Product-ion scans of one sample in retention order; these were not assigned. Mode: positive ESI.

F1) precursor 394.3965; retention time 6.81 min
| m/z | rel. int. |
|---|---|
| 133.0853 | 15 |
| 177.1119 | 7 |
| 195.1228 | 100 |
| 196.1259 | 8 |
| 377.3261 | 69 |
| 378.3282 | 17 |

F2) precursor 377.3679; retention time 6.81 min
| m/z | rel. int. |
|---|---|
| 113.1321 | 4 |
| 127.1488 | 4 |
| 133.0857 | 40 |
| 134.0883 | 5 |
| 151.0956 | 7 |
| 177.1110 | 15 |
| 183.2083 | 5 |
| 195.1226 | 100 |
| 196.1252 | 11 |

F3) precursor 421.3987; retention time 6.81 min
| m/z | rel. int. |
|---|---|
| 127.1468 | 6 |
| 133.0856 | 39 |
| 134.0858 | 5 |
| 177.1109 | 27 |
| 183.2084 | 8 |
| 195.1215 | 8 |
| 227.2353 | 8 |
| 239.1493 | 100 |
| 240.1520 | 9 |
| 241.1532 | 4 |
| 271.2605 | 5 |
| 315.2916 | 5 |

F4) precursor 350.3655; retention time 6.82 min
| m/z | rel. int. |
|---|---|
| 127.1469 | 5 |
| 133.0843 | 11 |
| 151.0957 | 100 |
| 152.0976 | 10 |
| 333.3011 | 26 |
| 334.3033 | 5 |

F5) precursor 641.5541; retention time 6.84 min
| m/z | rel. int. |
|---|---|
| 117.0881 | 20 |
| 133.0852 | 76 |
| 161.1167 | 19 |
| 177.1115 | 69 |
| 183.2110 | 29 |
| 221.1381 | 32 |
| 265.1644 | 44 |
| 271.2639 | 30 |
| 309.1919 | 24 |
| 315.2872 | 48 |
| 327.2010 | 17 |
| 415.2547 | 16 |
| 459.2779 | 100 |
| 460.2805 | 22 |

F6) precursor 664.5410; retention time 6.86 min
| m/z | rel. int. |
|---|---|
| 154.0866 | 38 |
| 261.1743 | 41 |
| 286.2217 | 33 |
| 289.0947 | 41 |
| 325.2025 | 49 |
| 350.3000 | 33 |
| 353.0808 | 38 |
| 361.2273 | 33 |
| 365.1316 | 59 |
| 371.0537 | 33 |
| 427.3185 | 39 |
| 649.4166 | 39 |
| 661.4014 | 36 |
| 661.5099 | 100 |

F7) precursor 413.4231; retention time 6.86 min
| m/z | rel. int. |
|---|---|
| 105.0690 | 18 |
| 145.0995 | 18 |
| 149.1328 | 14 |
| 157.1006 | 14 |
| 159.1160 | 16 |
| 163.1509 | 15 |
| 177.1267 | 16 |
| 213.1587 | 12 |
| 215.1783 | 14 |
| 339.3034 | 16 |
| 395.3648 | 100 |
| 396.3692 | 32 |
| 397.3541 | 13 |
| 411.3600 | 21 |

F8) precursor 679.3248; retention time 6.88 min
| m/z | rel. int. |
|---|---|
| 227.1503 | 5 |
| 337.1035 | 51 |
| 338.1079 | 22 |
| 365.1343 | 100 |
| 366.1391 | 24 |
| 663.4495 | 4 |
| 677.4572 | 5 |

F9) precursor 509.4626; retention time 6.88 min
| m/z | rel. int. |
|---|---|
| 127.1462 | 6 |
| 133.0857 | 96 |
| 177.1113 | 39 |
| 178.1146 | 8 |
| 183.2107 | 12 |
| 221.1351 | 16 |
| 222.1418 | 7 |
| 239.1476 | 16 |
| 265.1677 | 6 |
| 271.2651 | 10 |
| 283.1749 | 13 |
| 315.2877 | 12 |
| 327.2002 | 100 |
| 328.2051 | 16 |

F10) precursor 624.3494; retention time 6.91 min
| m/z | rel. int. |
|---|---|
| 105.0333 | 40 |
| 163.0743 | 100 |
| 164.0766 | 32 |
| 172.8096 | 8 |
| 221.1159 | 13 |
| 223.1662 | 9 |
| 281.1331 | 14 |
| 337.1066 | 35 |
| 338.1091 | 11 |
| 369.1333 | 40 |
| 445.3666 | 12 |
| 606.4291 | 9 |
| 621.4593 | 10 |
| 624.3505 | 10 |

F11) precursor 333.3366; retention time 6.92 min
| m/z | rel. int. |
|---|---|
| 105.0362 | 11 |
| 107.0407 | 6 |
| 107.0759 | 5 |
| 117.0881 | 6 |
| 119.9778 | 6 |
| 127.1509 | 7 |
| 133.0870 | 10 |
| 149.0585 | 100 |
| 150.0634 | 11 |
| 151.0968 | 53 |
| 152.1055 | 10 |
| 262.1037 | 7 |
| 295.2457 | 6 |
| 303.8585 | 6 |

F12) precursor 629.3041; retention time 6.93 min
| m/z | rel. int. |
|---|---|
| 99.0401 | 64 |
| 111.1082 | 56 |
| 131.0817 | 51 |
| 157.0308 | 58 |
| 187.1079 | 56 |
| 189.0128 | 58 |
| 213.0400 | 58 |
| 261.1058 | 100 |
| 267.2011 | 73 |
| 337.1304 | 100 |
| 376.6740 | 58 |
| 428.3589 | 84 |
| 549.2114 | 67 |
| 627.4930 | 67 |

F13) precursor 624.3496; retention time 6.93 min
| m/z | rel. int. |
|---|---|
| 105.0338 | 41 |
| 106.0372 | 10 |
| 145.1008 | 9 |
| 163.0742 | 100 |
| 164.0786 | 19 |
| 221.1174 | 22 |
| 337.1014 | 33 |
| 338.1050 | 9 |
| 369.1291 | 15 |
| 427.1698 | 9 |
| 427.3531 | 16 |
| 445.3690 | 12 |
| 621.4434 | 16 |
| 622.4543 | 9 |

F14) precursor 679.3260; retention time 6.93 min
| m/z | rel. int. |
|---|---|
| 163.1095 | 4 |
| 171.1150 | 4 |
| 193.1002 | 4 |
| 323.1902 | 4 |
| 337.1037 | 61 |
| 338.1082 | 16 |
| 355.2792 | 7 |
| 356.2003 | 4 |
| 365.1347 | 100 |
| 366.1397 | 21 |
| 367.1418 | 5 |
| 500.4342 | 5 |
| 663.4222 | 6 |
| 677.4752 | 12 |

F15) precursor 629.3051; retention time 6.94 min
| m/z | rel. int. |
|---|---|
| 105.0326 | 31 |
| 163.0776 | 28 |
| 165.0730 | 20 |
| 189.1641 | 32 |
| 197.1242 | 21 |
| 217.1279 | 21 |
| 261.1091 | 100 |
| 296.1927 | 21 |
| 337.1002 | 34 |
| 338.1106 | 51 |
| 347.2960 | 21 |
| 420.3397 | 27 |
| 425.3085 | 22 |
| 611.4712 | 28 |

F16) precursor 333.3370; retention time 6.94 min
| m/z | rel. int. |
|---|---|
| 89.0598 | 5 |
| 105.0331 | 35 |
| 107.0715 | 5 |
| 133.0848 | 15 |
| 149.0588 | 100 |
| 150.0389 | 4 |
| 150.0625 | 23 |
| 151.0960 | 33 |
| 152.0989 | 9 |
| 163.0739 | 4 |
| 185.0170 | 4 |
| 219.9612 | 6 |
| 331.1520 | 4 |

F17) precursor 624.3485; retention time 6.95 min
| m/z | rel. int. |
|---|---|
| 105.0338 | 51 |
| 106.0346 | 9 |
| 149.0243 | 8 |
| 163.0753 | 100 |
| 164.0768 | 20 |
| 221.1160 | 18 |
| 337.1043 | 19 |
| 338.1092 | 8 |
| 369.1311 | 14 |
| 427.1749 | 15 |
| 427.3582 | 11 |
| 428.1674 | 9 |
| 620.4343 | 7 |
| 621.4473 | 10 |

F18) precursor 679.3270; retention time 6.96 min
| m/z | rel. int. |
|---|---|
| 337.1034 | 53 |
| 338.1039 | 10 |
| 365.1358 | 100 |
| 366.1379 | 28 |
| 367.1401 | 5 |

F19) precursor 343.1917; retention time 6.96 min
| m/z | rel. int. |
|---|---|
| 92.0565 | 6 |
| 105.0339 | 50 |
| 106.0364 | 6 |
| 121.0996 | 5 |
| 162.8657 | 5 |
| 163.0750 | 100 |
| 164.0784 | 11 |
| 165.0816 | 5 |
| 199.1137 | 6 |
| 217.0750 | 6 |
| 282.2762 | 6 |
| 295.2728 | 5 |
| 301.1377 | 9 |
| 341.2752 | 5 |

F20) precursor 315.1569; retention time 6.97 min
| m/z | rel. int. |
|---|---|
| 105.0332 | 26 |
| 137.0597 | 6 |
| 149.0593 | 100 |
| 150.0611 | 9 |
| 231.9927 | 6 |
| 244.1768 | 6 |
| 251.1446 | 6 |
| 260.2463 | 5 |
| 261.2608 | 6 |
| 271.1707 | 6 |
| 271.9406 | 6 |
| 290.2043 | 7 |
| 294.2487 | 5 |
| 313.2509 | 7 |

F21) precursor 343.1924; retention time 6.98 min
| m/z | rel. int. |
|---|---|
| 105.0331 | 41 |
| 163.0750 | 100 |
| 164.0791 | 10 |
| 193.1994 | 4 |
| 240.2286 | 5 |
| 301.1471 | 5 |
| 325.2841 | 4 |

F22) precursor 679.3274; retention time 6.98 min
| m/z | rel. int. |
|---|---|
| 177.1076 | 5 |
| 337.1038 | 59 |
| 338.1068 | 13 |
| 365.1359 | 100 |
| 366.1387 | 22 |
| 367.1420 | 8 |
| 677.4150 | 4 |

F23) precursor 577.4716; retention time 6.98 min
| m/z | rel. int. |
|---|---|
| 157.0995 | 5 |
| 197.1283 | 5 |
| 261.1053 | 12 |
| 267.1653 | 5 |
| 303.1870 | 5 |
| 337.1037 | 19 |
| 365.1323 | 10 |
| 397.3435 | 68 |
| 398.3499 | 28 |
| 399.3499 | 6 |
| 415.3572 | 11 |
| 416.3598 | 6 |
| 495.3567 | 6 |
| 575.4124 | 100 |

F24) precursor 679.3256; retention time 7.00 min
| m/z | rel. int. |
|---|---|
| 133.0880 | 6 |
| 221.1356 | 7 |
| 337.1034 | 51 |
| 338.1067 | 13 |
| 339.1021 | 6 |
| 365.1359 | 100 |
| 366.1387 | 33 |
| 667.9750 | 5 |
| 676.4811 | 4 |

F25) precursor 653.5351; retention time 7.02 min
| m/z | rel. int. |
|---|---|
| 337.1043 | 100 |
| 338.1073 | 17 |
| 339.1073 | 5 |
| 365.1352 | 11 |
| 366.1436 | 4 |
| 651.4401 | 5 |

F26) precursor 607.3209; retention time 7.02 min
| m/z | rel. int. |
|---|---|
| 105.0333 | 40 |
| 106.0356 | 12 |
| 163.0749 | 100 |
| 164.0784 | 8 |
| 221.1170 | 23 |
| 243.0412 | 6 |
| 263.1218 | 6 |
| 395.3582 | 7 |
| 419.3252 | 8 |
| 427.1801 | 7 |
| 445.3621 | 10 |
| 600.9384 | 6 |
| 601.4112 | 9 |
| 605.3674 | 7 |

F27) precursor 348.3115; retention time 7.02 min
| m/z | rel. int. |
|---|---|
| 107.0738 | 7 |
| 123.0834 | 6 |
| 133.0844 | 10 |
| 151.0968 | 100 |
| 152.1026 | 5 |
| 161.0617 | 5 |
| 162.1232 | 5 |
| 164.0783 | 5 |
| 172.1281 | 5 |
| 176.1052 | 6 |
| 200.1616 | 5 |
| 242.2144 | 5 |
| 320.1165 | 8 |
| 333.2924 | 20 |

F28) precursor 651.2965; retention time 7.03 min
| m/z | rel. int. |
|---|---|
| 163.0739 | 4 |
| 177.1172 | 6 |
| 285.2757 | 6 |
| 295.6967 | 4 |
| 305.7501 | 4 |
| 337.1047 | 100 |
| 338.1079 | 26 |
| 365.1344 | 7 |
| 421.2532 | 4 |
| 644.9528 | 11 |
| 645.4595 | 5 |

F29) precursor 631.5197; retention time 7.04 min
| m/z | rel. int. |
|---|---|
| 133.0848 | 7 |
| 261.1084 | 33 |
| 262.1129 | 7 |
| 287.0871 | 9 |
| 337.1044 | 6 |
| 409.1255 | 32 |
| 410.1297 | 8 |
| 507.1977 | 18 |
| 508.1986 | 9 |
| 623.4499 | 5 |
| 628.4999 | 5 |
| 629.2363 | 100 |

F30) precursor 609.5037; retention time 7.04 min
| m/z | rel. int. |
|---|---|
| 105.0330 | 18 |
| 133.0849 | 33 |
| 163.0743 | 100 |
| 164.0797 | 16 |
| 177.1110 | 17 |
| 221.1165 | 43 |
| 221.1372 | 22 |
| 267.1586 | 19 |
| 333.1846 | 20 |
| 369.1345 | 15 |
| 395.3670 | 83 |
| 396.3698 | 30 |
| 600.9233 | 15 |
| 601.4257 | 40 |

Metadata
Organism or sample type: Homo sapiens
Mass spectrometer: maXis
Sample: material: skin swab
Study: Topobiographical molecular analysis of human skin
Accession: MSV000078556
